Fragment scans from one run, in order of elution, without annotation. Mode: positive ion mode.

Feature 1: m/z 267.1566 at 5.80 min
medium (4–15 %):
121.0978,151.1545,191.0681,231.1783,233.0385,249.2161
strong (15–50 %):
148.1185,195.1731,205.1825,223.2007,233.1906,233.2429
very strong (> 50 %):
251.1983,267.1575

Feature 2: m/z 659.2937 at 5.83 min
medium (4–15 %):
289.1107,337.0712,337.1053,338.1075,345.1027
strong (15–50 %):
346.1786
very strong (> 50 %):
345.1787

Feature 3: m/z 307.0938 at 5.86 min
strong (15–50 %):
215.0196,245.1961
very strong (> 50 %):
99.0717,105.0231,137.1026,149.0488,179.1480,199.0920,207.1413,263.2019,265.0161,267.0622,281.0568,289.2190,291.2056,305.1350

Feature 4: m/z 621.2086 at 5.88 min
medium (4–15 %):
93.0724,123.0408,133.0927,143.0831,183.0931,265.1930,269.1655,290.9297,297.0782,304.1556,308.9507,332.9059,337.1955,361.2322,365.1084,367.1466,371.1693,385.1953,391.0929,409.2247,618.3922
strong (15–50 %):
177.1198,214.1562,293.1959,307.1466,338.1068,618.3517
very strong (> 50 %):
337.1016

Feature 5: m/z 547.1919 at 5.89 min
medium (4–15 %):
146.9664,233.0065,241.0971,319.1709,337.0187,337.9359,339.1081,365.1291,446.1828,449.2615,511.3826,545.3318
strong (15–50 %):
233.0776,338.1071
very strong (> 50 %):
337.1026

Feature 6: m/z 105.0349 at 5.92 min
strong (15–50 %):
105.0049
very strong (> 50 %):
105.0331

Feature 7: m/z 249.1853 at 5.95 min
very strong (> 50 %):
191.0995,193.1229,194.1109,231.1840

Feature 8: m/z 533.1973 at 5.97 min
medium (4–15 %):
160.9913,363.1199,399.1032,503.0646,504.1290,521.1405
strong (15–50 %):
105.0338,163.0746
very strong (> 50 %):
362.1227,503.1372

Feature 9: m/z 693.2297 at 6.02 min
medium (4–15 %):
163.0728,339.1096
strong (15–50 %):
338.1096,379.1136
very strong (> 50 %):
337.1034

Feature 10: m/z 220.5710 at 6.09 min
medium (4–15 %):
113.9951,161.9972,196.9718,201.9999,203.1083,213.9834
strong (15–50 %):
164.0924,198.0036
very strong (> 50 %):
163.0730

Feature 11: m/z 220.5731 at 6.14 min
medium (4–15 %):
160.9971,162.9938,163.0341,196.9762,199.9404,209.0689,215.0234,217.0808
strong (15–50 %):
160.9809,168.9923,197.0096
very strong (> 50 %):
105.0316,163.0743

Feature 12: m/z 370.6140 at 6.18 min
medium (4–15 %):
95.0888,97.0963,104.9268,163.0340,164.0402,183.1481,204.9746,249.0110,251.0167,253.1876,265.0204,277.1945,293.0423,295.0452,311.0335,311.0650,313.0628,334.2729,339.0028,352.3047,353.2993,354.3275,355.3536
strong (15–50 %):
105.0324,164.0789,368.1481
very strong (> 50 %):
163.0781

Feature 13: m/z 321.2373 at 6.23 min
medium (4–15 %):
113.0926,151.0476,165.1144,189.1619,209.0534,245.2288,259.2018,263.2141,263.2350,281.2500,302.1680,319.2010,319.2521
strong (15–50 %):
303.2327
very strong (> 50 %):
321.2347

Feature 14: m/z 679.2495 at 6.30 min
medium (4–15 %):
133.0847,177.1102,291.2320,338.1068,367.1448
strong (15–50 %):
366.1367
very strong (> 50 %):
337.1025,365.1339

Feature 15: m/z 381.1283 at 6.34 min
medium (4–15 %):
85.0576,101.0368,111.0427,133.0395,163.0735,195.0390,196.0893,223.1789,227.0671,249.1419,263.0820,318.1814,347.2094,353.1987,355.2029,359.1910,363.2332,364.3114,364.3370,365.2817,379.1522,379.3360
strong (15–50 %):
261.0447,262.0775,262.1142,363.3090
very strong (> 50 %):
261.1049,381.1260

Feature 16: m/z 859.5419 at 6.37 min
very strong (> 50 %):
93.0617,99.0830,133.0966,177.1019,191.1082,251.1804,280.0587,283.2589,291.2186,293.1935,301.0930,316.2119,404.1046,421.2324,426.3293,463.2080,483.3265,489.2359,543.2613,547.1360,561.3437,565.3147,569.3646,585.2213,611.3153,825.9545,839.4185,857.4246

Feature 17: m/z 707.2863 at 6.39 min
medium (4–15 %):
705.4677
strong (15–50 %):
366.1399
very strong (> 50 %):
365.1395

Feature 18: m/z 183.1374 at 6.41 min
very strong (> 50 %):
85.1095,99.0373,127.0782,137.1299,147.0829

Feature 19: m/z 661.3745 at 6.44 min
medium (4–15 %):
109.0628,133.0905,177.1172,178.1199,247.2025,261.1068,297.2766,305.1106,319.2308,337.1193,340.2062,343.1318,363.2513,367.1441,379.1612,380.1413,417.2393,451.2614,457.2821,529.7913,541.2729,658.3750,658.4956,658.5487,659.4828,659.5381
strong (15–50 %):
366.1353
very strong (> 50 %):
365.1365

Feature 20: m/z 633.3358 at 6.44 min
medium (4–15 %):
133.0832,160.9885,177.0725,187.1109,218.1060,235.1585,247.2082,262.2228,275.1328,291.2348,295.2389,305.2486,306.2452,316.2825,320.2159,325.1967,335.1940,339.0924,349.2895,353.1794,371.2117,407.2019,617.4672,631.4139,631.4432
strong (15–50 %):
337.0631,338.1126
very strong (> 50 %):
337.1032

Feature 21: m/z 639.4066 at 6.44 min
medium (4–15 %):
89.0591,117.0937,134.0957,135.1122,160.1175,177.1118,201.0313,205.0865,209.1015,237.0306,254.1365,291.2362,315.2385,323.1969,341.2119,345.1881,357.2422,445.1801,480.3678,618.3662,621.3836,632.1237,636.3046
strong (15–50 %):
133.0831,337.0956,338.0924,365.1281
very strong (> 50 %):
639.4142

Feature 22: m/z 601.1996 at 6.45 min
weak (≤ 4 %):
100.1096,117.0846,131.0759,164.0852,175.1029,233.0481,289.2102,305.2435,342.9922,349.2663,366.1145,371.2531,389.1100,410.0815,415.1023,479.1753,539.1803,567.2609,569.3697
medium (4–15 %):
133.0867,177.0994,233.0811,261.1099,261.2221,365.0847,381.0970
strong (15–50 %):
365.1370
very strong (> 50 %):
601.2010

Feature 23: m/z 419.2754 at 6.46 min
weak (≤ 4 %):
85.1060,89.0641,105.0318,132.0764,150.9963,159.1048,163.0191,163.0729,164.0808,169.0199,178.1088,197.0111,234.0747,239.1439,279.1859,289.1482,327.1270,333.1892,345.1508,346.1486,353.1504,376.2063,377.1811,400.2927,403.2787,403.3484,417.2453
very strong (> 50 %):
419.2758

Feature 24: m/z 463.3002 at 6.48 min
weak (≤ 4 %):
85.1012,97.1054,117.0824,133.0814,135.1208,144.0765,163.0651,166.0734,195.1267,209.0800,209.0995,221.1403,229.1546,233.0771,251.2438,254.1196,280.2399,281.1953,283.1778,316.2392,353.1424,413.1022,415.2116,430.3276,461.2845
medium (4–15 %):
89.0581,177.1134
very strong (> 50 %):
463.2999

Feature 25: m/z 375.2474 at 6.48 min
weak (≤ 4 %):
133.0811,151.1009,373.1935
medium (4–15 %):
149.0636,149.0838,195.1272,207.1454,215.0295,218.0860,219.1349,247.2407,251.0415,263.0510,280.2422,338.2847,341.1192,353.2052,354.3906,373.3176,373.6982
very strong (> 50 %):
375.2458

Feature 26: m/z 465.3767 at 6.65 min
medium (4–15 %):
85.1049,97.1040,113.1288,117.0958,127.1510,163.0732,175.0844,176.0852,185.2240,227.1852,227.2394,239.1503,303.1584,309.1656,315.2864,377.3219,431.2455,446.3474,451.3339,463.1950,463.3016
strong (15–50 %):
89.0581,99.1130,133.0823,177.1111,284.1804
very strong (> 50 %):
283.1778,465.3730

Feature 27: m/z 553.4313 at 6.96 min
strong (15–50 %):
89.0573,97.0999,133.0712,133.0845,149.0551,181.0757,184.0409,193.0888,213.1130,227.0669,227.2315,228.2311,245.0810,261.0751,263.1619,271.2504,283.1626,297.1526,308.2184,337.0991,347.2057,371.2188,371.2393,495.3214,499.2103,509.3403,551.2607
very strong (> 50 %):
177.1109

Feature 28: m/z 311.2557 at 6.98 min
medium (4–15 %):
125.0468,157.1182,307.1603
strong (15–50 %):
89.0379,97.1029,109.1032,111.0846,112.0761,125.0835,137.1318,139.0944,153.1198,165.1367,167.1427,181.1615,185.1602,205.2072,229.1940,241.2161,251.2438,275.2771,285.0364,285.1296,293.2656,294.2729,303.1759,308.1880
very strong (> 50 %):
311.2520

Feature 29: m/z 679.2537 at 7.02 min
medium (4–15 %):
337.0476,338.1070,365.0721,367.1400
strong (15–50 %):
366.1411,677.4792
very strong (> 50 %):
337.1050,365.1359

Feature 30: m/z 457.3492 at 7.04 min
weak (≤ 4 %):
127.1168,197.0021,202.1191,205.1662,217.0254,219.1289,232.1632,234.2385,237.1405,259.1268,271.1754,277.0962,285.0950,309.1398,313.2703,327.0046,327.1274,343.2523,383.2475,421.3406,434.0573,437.3453,454.3725
medium (4–15 %):
104.0800,131.0826,147.0967,271.0857
very strong (> 50 %):
457.3515

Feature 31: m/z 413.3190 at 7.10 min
medium (4–15 %):
93.0742,105.0696,149.0794,163.0692,171.1216,173.1433,175.1122,175.1560,177.1243,178.1616,179.1853,191.1830,215.1235,235.1315,247.0806,271.1952,275.2656,277.2813,282.2371,287.1895,355.1138,393.3124,393.3602,411.2265
strong (15–50 %):
161.0931,411.2979,411.3490
very strong (> 50 %):
413.3214

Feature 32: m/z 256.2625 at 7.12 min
medium (4–15 %):
105.0371,163.0710,239.0916
strong (15–50 %):
157.1234,185.1476,239.1453,247.0793
very strong (> 50 %):
256.2585

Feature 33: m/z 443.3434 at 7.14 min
strong (15–50 %):
161.1262,163.0681,177.1637,179.0657,183.1104,185.1316,189.1553,198.1290,234.0787,237.1785,269.1910,275.1529,287.1974,289.2090,297.0261,305.2548,306.1582,315.0898,329.2507,389.1797,402.3681,411.2861,423.3479,428.3553,429.2666,441.3018
very strong (> 50 %):
233.0824,425.3081

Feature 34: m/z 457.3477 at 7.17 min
medium (4–15 %):
119.0831,163.0775,167.0955,179.0565,181.1220,186.1342,187.0518,193.1585,206.0851,209.1191,217.1963,233.1554,234.2197,246.1708,247.0993,249.1540,285.2018,313.2247,325.2910,339.2182,341.2749,367.2838,419.3465,437.3275,437.3696,439.3466,455.3409
very strong (> 50 %):
457.3479

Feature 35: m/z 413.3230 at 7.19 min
medium (4–15 %):
93.0663,121.0299,157.0970,177.1256,183.0519,189.1143,201.1119,208.9817,211.0540,267.2346,281.1347,289.1964,299.2494,315.1924,321.1048,353.2688,369.2433,371.1656,377.2957,393.2966,395.3037,411.0662,411.2031,411.2444,411.2850,411.3069
strong (15–50 %):
411.3432
very strong (> 50 %):
413.3175

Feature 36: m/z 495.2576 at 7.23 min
weak (≤ 4 %):
185.0764,239.1423,261.2143,263.2244,299.2031,317.1200,320.2036,327.0677,437.1808,440.1676,445.3770,449.3414,492.3972,493.2269,493.3666
medium (4–15 %):
85.0603,109.1077,187.1546,193.1268,211.0947,261.0784,383.0625,383.1350,439.1937,440.2027,479.4004,493.3146
very strong (> 50 %):
495.2503

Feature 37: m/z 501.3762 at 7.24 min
strong (15–50 %):
183.1326,205.7581,233.2344,297.2552,359.2277,383.3167,481.7426,484.3172,498.3224
very strong (> 50 %):
81.0295,106.0774,141.1311,142.0830,149.0545,195.0923,203.1620,209.1656,233.0592,233.1856,305.1815,311.2716,313.2722,357.2878,483.3094,485.3274,499.2963,499.3220,499.3669

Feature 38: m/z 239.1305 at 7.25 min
medium (4–15 %):
221.0729
strong (15–50 %):
85.0994,106.0377,117.0947,164.0692
very strong (> 50 %):
163.0762

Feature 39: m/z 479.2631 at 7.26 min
strong (15–50 %):
105.0401,160.9785,161.1388,170.0176,175.0980,184.0770,207.0954,219.0123,224.1715,262.2672,271.1862,305.1118,311.1554,321.1562,337.1691,367.1443,369.2784,408.1636,415.3149,423.1767,425.3086,461.3272,461.3598,477.3586,477.4045
very strong (> 50 %):
163.0634,461.2764,477.2586

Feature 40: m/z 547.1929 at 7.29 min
medium (4–15 %):
233.0834,545.3109
strong (15–50 %):
337.1064
very strong (> 50 %):
545.4022

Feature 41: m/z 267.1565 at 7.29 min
very strong (> 50 %):
81.0727,161.1051,169.0802,233.1859,249.1261,265.2515

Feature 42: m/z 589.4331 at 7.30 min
medium (4–15 %):
127.0983,133.0872,137.1313,167.0751,192.1445,227.1210,247.0990,251.1262,267.1810,293.1352,337.1159,343.1493,350.1820,355.2183,365.1244,381.1240,391.1306,395.2008,399.3200,412.3643,439.2747,531.2294,534.1983,587.2613
strong (15–50 %):
253.2064,411.3379,587.2915
very strong (> 50 %):
589.4275

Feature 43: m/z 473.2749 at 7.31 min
strong (15–50 %):
111.1159,143.1154,171.1043,186.0046,199.1148,203.0162,212.9650,213.0018,229.0898,231.0175,249.0258,287.0495,299.2618,315.1168,315.1437,316.1353,343.1467,371.2057,372.2054,412.3320,417.2047,470.3513,471.2701
very strong (> 50 %):
113.0225,185.0063,191.1798,287.0723,471.3398

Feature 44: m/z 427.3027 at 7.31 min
medium (4–15 %):
268.0992,303.1410,340.2447,381.3483,385.2008,409.3172
strong (15–50 %):
109.0953,121.0962,133.0841,151.0353,197.1328,208.1252,209.1148,229.1050,253.2613,271.1731,281.2173,283.2153,283.2719,285.1591,299.2635,309.1859,321.2368,327.1929,393.3773,409.2760,425.2995
very strong (> 50 %):
427.2965

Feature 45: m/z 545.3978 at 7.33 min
medium (4–15 %):
121.1082,163.1158,194.1185,201.1471,233.0631,243.1648,301.2440,338.2917,411.2791,452.3158,456.1568,459.3033,487.2699,527.1297
strong (15–50 %):
154.0964,217.1342,267.1606,283.2729,285.0252,338.0450,338.1045,339.2979,354.2026,365.2023,506.3315,542.2579
very strong (> 50 %):
337.1037,545.4044

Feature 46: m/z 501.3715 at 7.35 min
weak (≤ 4 %):
143.1659,192.1884,233.0493,399.2647,482.3613
medium (4–15 %):
89.0593,109.1031,153.0938,221.1398,227.1337,237.2217,245.1110,261.1250,263.1174,272.2029,297.2304,298.2267,308.2490,357.2211,399.1916,433.1962,437.2848,460.2681,481.3572,486.3514,498.3064,499.2976
very strong (> 50 %):
501.3671

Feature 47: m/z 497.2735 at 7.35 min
strong (15–50 %):
139.1097,147.0780,161.1286,165.1237,179.1482,197.1423,197.2260,223.0965,249.2182,261.1070,267.2607,274.1951,277.2111,283.1676,295.2284,325.2012,365.1594,365.1887,393.1923,394.1774,441.2157,478.2884,479.3673,483.3068,494.2949,495.0609,495.1936
very strong (> 50 %):
495.2480

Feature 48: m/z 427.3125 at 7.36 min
medium (4–15 %):
113.0418,123.1180,139.0726,145.0936,173.1374,175.1037,176.1207,190.1298,213.1752,214.1615,241.1813,241.2167,253.1969,271.2028,285.1792,289.1646,289.1966,297.1895,383.3684,407.3366,408.3660,411.3437,425.2509
strong (15–50 %):
189.1549,410.3315,425.2827,425.3466
very strong (> 50 %):
427.3064

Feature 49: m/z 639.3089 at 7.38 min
medium (4–15 %):
125.0953,163.1165,213.1033,231.1199,251.1359,297.1851,308.2377,311.2567,325.1288,327.0759,337.1953,341.1921,351.2545,365.1927,385.3155,389.1621,419.1761,455.3364,468.3388,478.4290,604.2739,619.4008,635.4405,637.2818,637.4249
strong (15–50 %):
338.1136
very strong (> 50 %):
325.1975,337.1080

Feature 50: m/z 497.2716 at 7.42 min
medium (4–15 %):
103.0408,131.0854,148.1085,153.0927,159.1188,167.0704,167.1043,209.1349,227.1044,234.0716,251.1321,261.1189,270.1471,277.2032,277.2289,283.0746,343.1611,399.2198,418.3036,460.2935,480.3194,481.3518,495.2169,495.3179,495.3555
strong (15–50 %):
441.2145,495.2600
very strong (> 50 %):
497.2762

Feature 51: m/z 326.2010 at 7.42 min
medium (4–15 %):
177.0555,223.1729,289.2335,307.2930,309.2844
strong (15–50 %):
117.0697,163.0546,199.1567,234.2134,269.1380
very strong (> 50 %):
326.2049

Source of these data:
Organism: Homo sapiens
MS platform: maXis
Study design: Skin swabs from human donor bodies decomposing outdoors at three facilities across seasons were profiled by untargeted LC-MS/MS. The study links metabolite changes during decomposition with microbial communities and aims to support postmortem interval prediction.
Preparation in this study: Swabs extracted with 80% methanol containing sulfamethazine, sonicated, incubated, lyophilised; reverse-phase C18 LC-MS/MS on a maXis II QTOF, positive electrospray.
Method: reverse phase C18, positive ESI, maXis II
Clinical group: deceased
Material: skin swab
Extract: 80% methanol
Treatment: decomposition of donor body outdoors
Title: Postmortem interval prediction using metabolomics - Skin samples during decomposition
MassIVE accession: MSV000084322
